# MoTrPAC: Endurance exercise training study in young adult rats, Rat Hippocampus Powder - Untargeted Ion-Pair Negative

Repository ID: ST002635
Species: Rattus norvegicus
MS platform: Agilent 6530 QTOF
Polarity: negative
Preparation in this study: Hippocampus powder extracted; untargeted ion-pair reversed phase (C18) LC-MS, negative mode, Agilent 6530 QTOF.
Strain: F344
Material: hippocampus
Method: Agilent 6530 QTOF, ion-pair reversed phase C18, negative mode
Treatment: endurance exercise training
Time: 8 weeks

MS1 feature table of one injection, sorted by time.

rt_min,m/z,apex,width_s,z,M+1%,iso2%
14.62,130.942,3.2e3,39,-,-,-
14.62,1070.213,2.9e3,9,-,-,-
14.62,900.259,2.8e3,10,-,-,-
14.62,816.284,1.9e3,8,-,-,-
14.62,1062.029,1.7e3,13,-,-,-
14.62,1188.046,1.6e3,11,-,-,-
14.62,141.017,1.5e3,12,-,-,-
14.62,1174.046,1.4e3,13,-,-,-
14.62,1192.050,1.4e3,12,-,-,-
14.62,950.019,1.4e3,10,-,-,-
14.62,1004.028,1.3e3,12,-,-,-
14.62,1128.039,1.3e3,14,-,-,-
14.62,1046.027,1.3e3,13,-,-,-
14.62,907.014,1.3e3,12,1,78,-
14.62,1095.034,1.3e3,12,-,-,-
14.62,1111.023,1.2e3,5,-,-,-
14.62,998.036,1.2e3,8,-,-,-
14.62,132.924,1.2e3,13,-,-,-
14.65,730.305,3.8e3,10,1,46,-
14.65,900.055,2.4e3,5,-,-,-
14.65,1053.586,2.0e3,6,-,-,-
14.65,985.236,2.0e3,10,-,-,-
14.65,728.267,1.9e3,9,1,51,-
14.65,112.986,1.7e3,10,-,-,-
14.65,824.557,1.6e3,7,-,-,-
14.65,868.272,1.6e3,10,-,-,-
14.65,505.346,1.5e3,10,-,-,-
14.65,1132.047,1.4e3,6,-,-,-
14.65,1044.034,1.3e3,10,-,-,-
14.65,374.164,1.1e3,7,-,-,-
14.67,623.344,4.9e3,9,1,50,25
14.67,1038.423,4.9e3,7,1,51,31
14.67,786.269,4.2e3,10,-,-,-
14.67,557.428,4.0e3,7,1,40,-
14.67,1044.176,3.6e3,10,1,33,-
14.67,783.294,3.1e3,10,-,-,-
14.67,1123.401,3.0e3,8,1,60,-
14.67,353.200,3.0e3,4,-,-,-
14.67,875.224,2.9e3,10,1,40,-
14.67,815.281,2.9e3,10,-,-,-
